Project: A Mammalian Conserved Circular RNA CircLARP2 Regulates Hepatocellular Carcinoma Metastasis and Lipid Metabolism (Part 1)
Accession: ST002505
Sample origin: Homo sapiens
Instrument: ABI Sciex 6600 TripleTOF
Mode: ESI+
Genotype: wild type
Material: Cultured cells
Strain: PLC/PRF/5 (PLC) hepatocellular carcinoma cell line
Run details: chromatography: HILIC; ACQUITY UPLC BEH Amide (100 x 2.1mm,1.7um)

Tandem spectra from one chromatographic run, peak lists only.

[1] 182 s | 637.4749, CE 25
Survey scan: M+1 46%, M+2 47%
356.2021 999
338.2361 336
184.0731 327
374.2131 143
397.2290 133
599.5015 61
133.1012 60
320.2270 56
185.0763 46
581.2407 43

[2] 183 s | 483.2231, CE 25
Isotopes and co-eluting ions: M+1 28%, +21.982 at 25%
437.2177 999
363.1812 274
198.9886 227
353.2661 195
381.1934 107
342.3087 68
288.9214 55
391.2123 53
97.0261 52
404.2062 46

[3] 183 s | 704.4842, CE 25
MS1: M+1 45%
184.0729 999
704.4843 88

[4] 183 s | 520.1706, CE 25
90.9769 999
447.1408 972
502.4977 733
264.2678 486
280.2631 263
301.2106 219
221.9194 153
520.1689 112
379.1538 88
282.2789 63

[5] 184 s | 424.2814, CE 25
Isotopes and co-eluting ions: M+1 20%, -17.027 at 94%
220.9341 999
288.9209 726
90.9770 631
96.9927 332
149.0231 295
304.2597 295
383.2191 230
266.1523 143
237.1492 113
252.1374 105

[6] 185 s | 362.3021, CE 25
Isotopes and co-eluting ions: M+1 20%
362.3003 999
294.8777 59
90.9769 46
339.2313 41
158.9643 38
164.9204 31
327.2505 24
214.2581 18
316.8678 18
266.8907 18

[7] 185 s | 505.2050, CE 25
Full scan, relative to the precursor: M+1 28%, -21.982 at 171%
437.2179 999
90.9769 719
220.9342 406
431.1689 346
363.1808 346
301.2107 294
198.9889 289
288.9211 288
403.1732 163
505.2012 148

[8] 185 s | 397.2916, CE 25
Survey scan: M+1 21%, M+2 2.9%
397.2913 999

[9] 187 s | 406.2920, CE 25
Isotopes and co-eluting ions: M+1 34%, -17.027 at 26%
266.1721 999
248.1617 458
360.3226 243
90.9770 51

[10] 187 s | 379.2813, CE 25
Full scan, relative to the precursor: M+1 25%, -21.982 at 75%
379.2803 999
90.9766 54
213.7875 53
328.8627 42
337.9732 36
80.9480 22
310.8510 21
296.9367 18
174.9369 14
361.2387 14

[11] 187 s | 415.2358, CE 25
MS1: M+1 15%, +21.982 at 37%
313.2042 999
119.0854 384
331.2148 299
415.2336 199
369.2298 180
295.1933 180
90.9769 156
220.9341 127
80.9483 99
344.9741 99

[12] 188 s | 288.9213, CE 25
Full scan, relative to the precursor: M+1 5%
90.9769 999
220.9339 590

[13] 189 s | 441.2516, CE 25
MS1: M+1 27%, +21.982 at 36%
339.2202 999
321.2095 645
395.2459 320
362.2372 175
381.2658 73
90.9770 70
220.9345 68
382.2042 44
288.9216 43
357.2309 35

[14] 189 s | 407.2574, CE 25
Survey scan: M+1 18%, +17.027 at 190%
366.2307 999
338.2361 333
149.0231 309
267.1749 103
320.2253 78
167.0332 60
266.1725 58
361.3282 54
249.1645 46
90.9769 44

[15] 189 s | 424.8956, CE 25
220.9339 999
288.9212 683
90.9769 488
161.0287 95
341.2534 75
95.0856 51
323.2423 50
216.0719 50
328.8626 36
158.9630 34

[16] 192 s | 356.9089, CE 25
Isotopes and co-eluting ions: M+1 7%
220.9341 999
90.9770 598
288.9213 439
339.3444 409
338.3396 55
158.9637 36
95.0855 30

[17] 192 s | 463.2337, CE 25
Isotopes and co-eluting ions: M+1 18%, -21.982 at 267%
389.1971 999
463.2309 804
198.9886 676
366.9218 179
90.9769 170
80.9482 96
430.2240 95
407.2079 92
381.8023 91
326.8993 83

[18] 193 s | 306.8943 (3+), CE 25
90.9770 999
238.9068 190
158.9640 97
260.8876 87
216.8989 83
289.1801 58

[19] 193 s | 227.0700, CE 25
90.9770 999
84.9601 279
143.9966 207
158.9638 163
125.9861 138
210.1847 83
163.0273 72
184.0994 48
167.0126 46
102.9705 33

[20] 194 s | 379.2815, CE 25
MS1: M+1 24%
379.2809 999
90.9769 23
328.8636 13
337.9760 12
338.1893 8
80.9483 7
296.9336 6
106.9501 6
311.1237 5
95.0028 5

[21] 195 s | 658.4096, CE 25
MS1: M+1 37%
285.1479 999
341.2101 589
135.0800 279
454.8510 230
522.8375 143
133.0853 80
90.9770 69
89.0600 58
288.9218 58
285.1837 57

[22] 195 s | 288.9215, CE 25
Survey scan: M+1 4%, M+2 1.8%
90.9769 999
220.9340 568

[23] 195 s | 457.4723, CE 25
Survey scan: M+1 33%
256.2628 999
228.2318 990
457.4715 611
200.2004 189
284.2944 155
90.9766 74
327.2268 33

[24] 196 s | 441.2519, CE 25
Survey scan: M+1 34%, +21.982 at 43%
339.2200 999
321.2094 615
395.2458 304
362.2355 180
220.9346 118
90.9770 107
385.2295 100
381.2662 74
288.9220 61
80.9481 47

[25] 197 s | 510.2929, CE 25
104.1071 999
510.2927 495
449.2397 395
167.9793 206
184.0729 94
86.0967 36

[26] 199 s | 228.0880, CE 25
175.1478 999
193.1584 672
95.0858 344
109.1012 311
211.1689 260
83.0859 230
163.9644 223
97.1013 212
168.9636 169
133.1012 154

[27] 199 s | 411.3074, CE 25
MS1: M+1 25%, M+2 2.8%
411.3065 999
90.9770 17
95.0857 13
82.9454 13
183.1735 9
155.1426 8
220.9337 8
81.0701 8
109.1012 7
80.9480 7

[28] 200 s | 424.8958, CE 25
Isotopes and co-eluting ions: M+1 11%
220.9340 999
288.9213 692
90.9770 563
95.0858 50
96.9220 45
85.1016 36
158.9638 32

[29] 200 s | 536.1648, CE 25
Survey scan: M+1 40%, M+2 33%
299.0611 999
104.1071 728
167.0550 215
415.0356 204
90.9771 166
359.0271 113
281.0511 107
262.9216 103
344.9748 98
149.0442 92

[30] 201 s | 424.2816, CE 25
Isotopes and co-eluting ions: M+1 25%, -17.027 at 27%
220.9342 999
90.9769 760
288.9214 688
96.9928 132
149.0231 115
356.8469 65
328.8607 59
213.9324 56
80.9481 47
239.1483 47

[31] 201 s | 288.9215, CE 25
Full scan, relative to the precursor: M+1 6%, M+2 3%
90.9769 999
220.9340 631

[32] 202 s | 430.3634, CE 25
226.9514 999
158.9637 814
90.9769 810
294.8790 689
213.7796 359
360.0282 290
316.8688 285
80.9482 236
164.9202 230
301.8499 201

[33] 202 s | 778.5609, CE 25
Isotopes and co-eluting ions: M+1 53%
778.5596 999
184.0722 18
768.6234 16
594.3676 15
288.9245 14
452.9797 14
589.8401 13

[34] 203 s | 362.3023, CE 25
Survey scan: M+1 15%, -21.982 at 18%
362.3001 999
294.8779 110
90.9770 83
158.9637 82
164.9202 75
316.8668 38
266.8903 34
327.2505 30
300.2858 29
226.9502 27

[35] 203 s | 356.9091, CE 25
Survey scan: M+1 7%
220.9341 999
90.9769 609
288.9212 479

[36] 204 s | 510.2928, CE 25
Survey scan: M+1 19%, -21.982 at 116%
510.2917 999
449.2395 617
104.1071 598
167.9793 392
184.0735 70
467.2488 46
90.9770 44
86.0968 30
288.9217 25
294.8779 22

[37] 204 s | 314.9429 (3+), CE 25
268.9106 999
250.9004 793
203.1273 651
259.1895 357
298.2451 180
280.2334 180
184.8884 162
90.9771 146
291.9272 140
139.1116 140

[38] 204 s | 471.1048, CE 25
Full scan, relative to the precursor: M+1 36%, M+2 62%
471.1043 999
220.9340 240
172.1154 227
90.9769 206
288.9211 163
116.0527 111
362.8668 99
294.8802 85
80.9482 85
286.0342 77

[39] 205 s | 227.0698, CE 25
90.9769 999
210.1847 271
84.9600 246
143.9965 194
158.9637 172
125.9861 131
163.0274 64
167.0124 45
102.9704 39
174.1359 35

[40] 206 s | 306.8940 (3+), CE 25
90.9769 999
238.9067 210
158.9636 98
216.8989 98
260.8874 72
289.1800 60
266.8925 30

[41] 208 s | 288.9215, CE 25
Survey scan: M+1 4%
90.9769 999
220.9339 546

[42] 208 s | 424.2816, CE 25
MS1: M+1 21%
220.9340 999
288.9211 767
90.9769 699
149.0227 134
96.9926 119
80.9482 62
356.8483 53
96.9221 50
89.0598 44
239.1485 44

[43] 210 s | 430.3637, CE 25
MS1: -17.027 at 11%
226.9511 999
90.9770 779
158.9644 736
294.8778 726
80.9483 230
362.8673 195
316.8688 190
387.8440 188
164.9207 165
360.0301 146

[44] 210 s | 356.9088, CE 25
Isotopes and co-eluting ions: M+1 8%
220.9341 999
90.9770 672
288.9215 406
158.9635 36

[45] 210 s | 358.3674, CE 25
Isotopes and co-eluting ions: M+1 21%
358.3672 999
90.9770 56
220.9340 30
298.8766 26
168.9632 19
161.0180 15
80.9481 12
221.9364 11
222.9375 9
290.0074 8

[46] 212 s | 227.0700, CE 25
90.9769 999
84.9601 220
143.9965 181
158.9637 164
125.9861 104
163.0273 61
102.9703 43
167.0125 42
184.0993 32

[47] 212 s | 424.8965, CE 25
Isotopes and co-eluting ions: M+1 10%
220.9340 999
288.9212 757
90.9770 568
356.8477 46
226.9504 35
149.0234 34
81.0703 34
95.0859 31

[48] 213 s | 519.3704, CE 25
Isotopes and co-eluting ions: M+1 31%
418.2497 999
474.3129 926
362.1874 731
299.0610 161
90.9769 95
80.9483 61
95.0855 45
324.8919 38
281.2642 34
167.0553 34

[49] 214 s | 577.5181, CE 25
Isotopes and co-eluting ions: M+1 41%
577.5149 999
95.0858 220
81.0702 114
109.1013 108
83.0859 107
85.1012 94
97.1010 74
265.2505 67
121.1010 65
239.2355 63

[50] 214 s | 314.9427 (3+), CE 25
268.9107 999
250.9006 672
203.1273 609
259.1901 346
298.2455 197
280.2345 172
273.9156 149
90.9770 149
139.1113 123
264.8687 118

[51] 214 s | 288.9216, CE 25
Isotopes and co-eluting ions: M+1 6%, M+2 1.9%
90.9769 999
220.9340 592

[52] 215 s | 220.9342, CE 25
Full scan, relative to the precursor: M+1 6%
90.9769 999

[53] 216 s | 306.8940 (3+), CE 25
90.9769 999
238.9069 204
158.9637 97
216.8992 95
260.8868 72
289.1794 69

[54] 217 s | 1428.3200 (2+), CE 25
244.1286 999
214.8920 145
147.0757 126
1384.8143 90
245.1302 87
1543.5121 78
582.0145 68
359.7144 67
277.9805 67
131.1861 66

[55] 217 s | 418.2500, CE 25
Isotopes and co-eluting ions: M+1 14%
362.1872 999
90.9769 504
282.9044 436
350.8922 351
306.1245 351
220.9343 277
418.2506 143
300.9155 121
288.9212 85
372.2570 61

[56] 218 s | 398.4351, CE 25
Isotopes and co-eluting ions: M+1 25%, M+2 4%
398.4346 999
262.9224 10
80.9480 8
90.9767 7
194.9336 5

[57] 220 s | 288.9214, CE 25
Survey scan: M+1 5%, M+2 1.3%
90.9769 999
220.9340 592

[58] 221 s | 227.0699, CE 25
90.9769 999
84.9601 228
143.9965 173
158.9638 173
125.9861 115
163.0276 52
102.9704 46
167.0125 37
184.0990 34

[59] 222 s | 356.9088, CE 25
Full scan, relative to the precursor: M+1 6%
220.9340 999
90.9769 583
288.9212 455
158.9640 40

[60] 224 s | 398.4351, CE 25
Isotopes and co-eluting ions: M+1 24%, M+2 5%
398.4347 999
262.9217 9
90.9767 7
80.9481 7

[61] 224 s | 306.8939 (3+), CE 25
90.9769 999
238.9067 219
158.9637 94
216.8992 81
260.8879 81
289.1798 52

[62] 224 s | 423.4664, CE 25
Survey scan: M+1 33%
423.4661 999
90.9769 21
149.0228 6
220.9347 5

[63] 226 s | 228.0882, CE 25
175.1479 999
163.9646 625
193.1581 580
109.1014 406
168.9637 392
90.9769 338
211.1684 293
95.0859 289
83.0859 215
97.1014 173

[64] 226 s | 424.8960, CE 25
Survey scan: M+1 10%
220.9339 999
288.9211 696
90.9769 565
356.8493 124
374.8588 74
133.1007 67
214.0168 52
95.0859 51
328.8625 45
158.9637 44

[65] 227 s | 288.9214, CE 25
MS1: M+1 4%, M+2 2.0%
90.9769 999
220.9340 571

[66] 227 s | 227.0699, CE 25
90.9769 999
84.9600 245
143.9965 179
158.9637 165
125.9862 118
163.0274 55
102.9702 45
184.0991 40
167.0126 33

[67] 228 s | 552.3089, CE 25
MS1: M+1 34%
142.9383 999
184.0729 225
496.2698 160
440.2059 87
90.9768 77
288.9217 57
511.2810 50
220.9345 47
262.9235 42
104.1069 42

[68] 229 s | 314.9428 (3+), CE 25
268.9109 999
250.9005 762
203.1271 639
259.1898 418
90.9770 191
298.2455 153
280.2346 149
139.1112 142
232.8904 129
291.9265 127

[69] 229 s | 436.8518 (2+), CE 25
220.9340 999
288.9212 948
90.9770 440
171.1487 153
154.1224 126
172.1525 75
96.9218 58
149.0224 52
82.9453 43
216.7484 43

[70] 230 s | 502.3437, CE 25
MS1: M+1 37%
401.2229 999
457.2849 797
264.2680 393
90.9771 208
299.0606 172
220.9344 125
366.8720 114
459.2860 110
280.2627 93
467.3749 92

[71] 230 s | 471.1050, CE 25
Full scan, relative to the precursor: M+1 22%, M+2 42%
471.1041 999
172.1149 277
220.9340 198
90.9768 155
288.9204 120
116.0530 120
286.0353 71
294.8802 70
80.9483 48
262.9216 43

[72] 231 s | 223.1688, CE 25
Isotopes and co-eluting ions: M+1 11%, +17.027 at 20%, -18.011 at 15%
223.1678 999
205.1583 317
95.0856 271
187.1478 271
121.1011 251
90.9768 226
200.9722 182
81.0703 181
107.0856 145
164.9202 142

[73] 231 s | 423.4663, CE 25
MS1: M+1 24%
423.4660 999
90.9773 13
149.0225 7

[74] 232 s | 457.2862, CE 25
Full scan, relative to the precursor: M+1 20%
401.2232 999
457.2819 200
345.1618 94
90.9769 60
85.0286 57

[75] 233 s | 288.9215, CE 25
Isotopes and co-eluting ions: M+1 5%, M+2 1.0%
90.9769 999
220.9341 550

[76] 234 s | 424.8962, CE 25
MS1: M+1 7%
220.9340 999
288.9214 685
90.9769 524
133.1011 323
356.8483 75
96.9218 55
105.0697 39
95.0854 37
374.8612 31
328.8636 31

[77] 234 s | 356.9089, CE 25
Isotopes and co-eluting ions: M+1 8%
220.9340 999
90.9770 587
288.9213 491
158.9634 36

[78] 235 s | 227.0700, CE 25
90.9769 999
84.9601 249
143.9965 185
158.9638 165
125.9862 117
163.0271 57
102.9705 40
167.0127 38
184.0993 31

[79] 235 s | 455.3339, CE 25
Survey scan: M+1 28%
455.3334 999
90.9769 55
80.9480 20
336.8858 18
238.9064 14
215.1660 11
256.9024 10
143.0701 10
164.9207 9
125.0949 9

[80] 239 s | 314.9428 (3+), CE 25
268.9109 999
203.1274 745
250.9005 739
259.1903 322
280.2338 217
298.2470 210
90.9769 205
291.9283 142
232.8909 134
139.1118 129

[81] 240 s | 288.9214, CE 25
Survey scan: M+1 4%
90.9769 999
220.9341 605

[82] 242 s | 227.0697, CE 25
90.9770 999
84.9601 213
158.9639 168
143.9966 165
125.9862 117
163.0276 47
167.0124 38
102.9705 35

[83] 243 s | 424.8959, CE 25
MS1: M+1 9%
220.9340 999
288.9212 752
90.9770 534
379.2511 112
288.9579 46
95.0857 43
378.8408 39
149.0238 37
356.8498 36
158.9638 32

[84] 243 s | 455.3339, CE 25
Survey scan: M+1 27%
455.3330 999
90.9770 96
80.9481 30
336.8844 29
143.0699 19
238.9075 18
414.2646 17
216.2397 16
256.9036 15
125.0954 14

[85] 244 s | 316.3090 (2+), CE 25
492.4739 999
232.9276 684
140.1431 447
250.9383 420
493.4764 289
518.4890 281
266.8932 243
252.8950 170
270.9062 169
214.9177 135

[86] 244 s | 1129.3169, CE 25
355.0691 999
299.0611 711
359.0276 679
239.0944 647
356.0685 448
430.0876 394
429.0884 391
225.0423 346
215.2310 315
167.0548 297

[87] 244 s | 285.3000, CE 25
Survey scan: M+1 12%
285.2974 999
80.9482 19
95.0855 19
243.1588 15
251.1993 14
109.1009 14
220.9051 13
90.9767 13
81.0700 11
88.0761 10

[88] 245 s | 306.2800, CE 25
90.9770 999
306.2778 392
107.9669 192
238.9070 88
288.1953 59
158.9639 54
220.9342 50
240.9100 45
216.8991 40
260.8836 35

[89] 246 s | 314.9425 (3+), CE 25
268.9109 999
250.9004 691
203.1273 622
259.1902 342
298.2461 175
280.2347 168
90.9769 165
139.1113 132
273.9158 126
291.9261 120

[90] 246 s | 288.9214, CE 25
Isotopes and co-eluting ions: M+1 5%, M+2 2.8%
90.9769 999
220.9341 584

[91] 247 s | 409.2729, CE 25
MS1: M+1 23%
368.2465 999
340.2515 265
409.2738 114
80.9483 114
90.9769 94
386.2557 75
220.9339 54

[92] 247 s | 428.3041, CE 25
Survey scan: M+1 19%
368.2464 999
340.2512 257
90.9769 244
382.2712 201
220.9344 156
359.0273 117
409.2762 88
386.2551 58
107.9669 51
106.0864 46

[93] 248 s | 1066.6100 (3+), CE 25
586.3086 999
159.0910 383
587.3112 340
699.3939 264
958.5141 219
86.0969 209
770.4232 181
215.4364 148
120.0810 132
1057.5819 120

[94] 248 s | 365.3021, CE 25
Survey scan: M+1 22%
365.3016 999
90.9768 171
80.9482 70
255.8596 27
243.9240 21
217.9677 21
274.9142 21
142.0205 20
203.0507 20
273.8735 19

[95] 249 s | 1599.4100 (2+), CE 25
586.3065 999
587.3106 259
301.8535 243
2151.2634 188
1186.4932 170
2362.5203 169
699.3906 165
2185.1558 165
175.1191 162
783.5757 151

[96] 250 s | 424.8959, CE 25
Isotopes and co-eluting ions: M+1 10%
220.9341 999
288.9211 683
90.9769 513
384.2189 115
356.2241 60
213.8613 56
356.8459 40
158.9637 36
80.9482 34
374.8609 33

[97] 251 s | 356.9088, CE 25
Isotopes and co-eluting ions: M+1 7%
220.9340 999
90.9769 592
288.9214 379
158.9637 47

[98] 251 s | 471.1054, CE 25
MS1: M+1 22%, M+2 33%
471.1043 999
172.1149 265
220.9340 259
90.9771 198
288.9214 145
116.0530 137
294.8789 104
80.9482 96
286.0345 85
362.8672 78

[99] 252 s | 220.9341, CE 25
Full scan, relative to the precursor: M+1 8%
90.9769 999

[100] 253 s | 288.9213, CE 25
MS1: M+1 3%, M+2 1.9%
90.9769 999
220.9341 588

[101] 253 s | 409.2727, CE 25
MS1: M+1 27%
368.2464 999
340.2516 270
80.9482 242
90.9770 187
409.2745 122
220.9344 92
386.2558 66
282.9040 41
322.2429 35
340.8627 34

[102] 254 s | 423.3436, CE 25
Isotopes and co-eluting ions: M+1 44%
423.3436 999
90.9769 104
214.8238 21
80.9480 20
217.1222 17
220.9352 16
286.9002 13
214.8444 12
354.8866 11
158.9640 10

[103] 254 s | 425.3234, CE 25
425.3221 999
220.9340 596
90.9770 427
288.9214 409
80.9478 37
298.8757 35
356.8474 27
95.0853 27
384.2224 27
158.9644 24

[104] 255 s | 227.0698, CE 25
90.9769 999
84.9601 241
143.9965 190
158.9637 167
125.9861 113
163.0275 57
102.9705 43
167.0122 38
162.0073 30

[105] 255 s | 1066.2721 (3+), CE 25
586.3089 999
159.0921 371
699.3903 283
587.3080 271
958.5052 225
213.8159 222
86.0968 179
770.4197 176
301.8110 140
871.4686 133

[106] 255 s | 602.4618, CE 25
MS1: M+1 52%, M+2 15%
602.4608 999
300.2890 163
256.2629 91
262.9225 54
90.9768 24
330.9089 17
540.4256 13
216.8924 12
133.0864 12
280.6893 11

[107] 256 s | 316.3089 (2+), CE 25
232.9276 999
492.4733 724
250.9381 629
266.8923 329
140.1429 321
214.9172 226
270.9068 207
252.8958 196
518.4891 180
493.4792 180

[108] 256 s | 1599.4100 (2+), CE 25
586.3070 999
958.5029 179
301.2094 178
651.3355 164
699.3799 152
691.6825 152
618.4978 149
410.1985 148
1429.0049 147
1054.8213 144

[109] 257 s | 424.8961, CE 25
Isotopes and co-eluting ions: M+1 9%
220.9341 999
288.9214 659
90.9770 571
356.8461 59
328.8584 47
158.9641 44
95.0855 41
384.2316 38
374.8607 32
81.0699 32

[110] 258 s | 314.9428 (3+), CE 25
268.9109 999
250.9007 719
203.1272 617
259.1903 332
280.2335 180
298.2440 170
90.9769 160
291.9265 135
139.1112 125
273.9157 124

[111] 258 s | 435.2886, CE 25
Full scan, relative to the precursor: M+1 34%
394.2621 999
366.2677 390
348.2563 125
90.9770 115
435.2891 62
80.9481 43
220.9340 42
282.9042 41
288.9225 30

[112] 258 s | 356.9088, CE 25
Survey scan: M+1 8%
220.9342 999
90.9770 549
288.9213 439
158.9633 36

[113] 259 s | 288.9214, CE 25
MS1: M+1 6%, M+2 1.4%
90.9770 999
220.9341 563

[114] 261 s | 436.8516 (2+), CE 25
220.9340 999
288.9215 782
90.9769 440
149.0231 82
301.2095 76
82.9453 69
216.3858 64
288.8873 54
300.8911 49
158.9635 48

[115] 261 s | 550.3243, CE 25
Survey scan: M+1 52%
227.0632 999
550.3239 755
324.1772 640
269.1105 130
288.9207 120
90.9768 113
256.2629 88
220.9342 76
211.1350 72
278.8935 51

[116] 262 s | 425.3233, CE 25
220.9340 999
90.9770 737
288.9213 721
425.3228 713
298.8760 53
95.0857 43
356.8476 42
80.9481 37
288.9581 36
221.9376 34

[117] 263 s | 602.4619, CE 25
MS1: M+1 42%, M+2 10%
602.4609 999
300.2888 275
262.9216 50
90.9767 20
330.9091 18
540.4218 18
300.2499 17
256.2633 11
82.9451 10
345.1720 10

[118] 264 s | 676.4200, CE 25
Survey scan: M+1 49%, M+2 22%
133.1010 999
147.0803 610
153.0910 242
335.1846 221
171.1012 156
392.8810 87
184.0739 77
317.1734 61
288.9219 56
460.8683 48
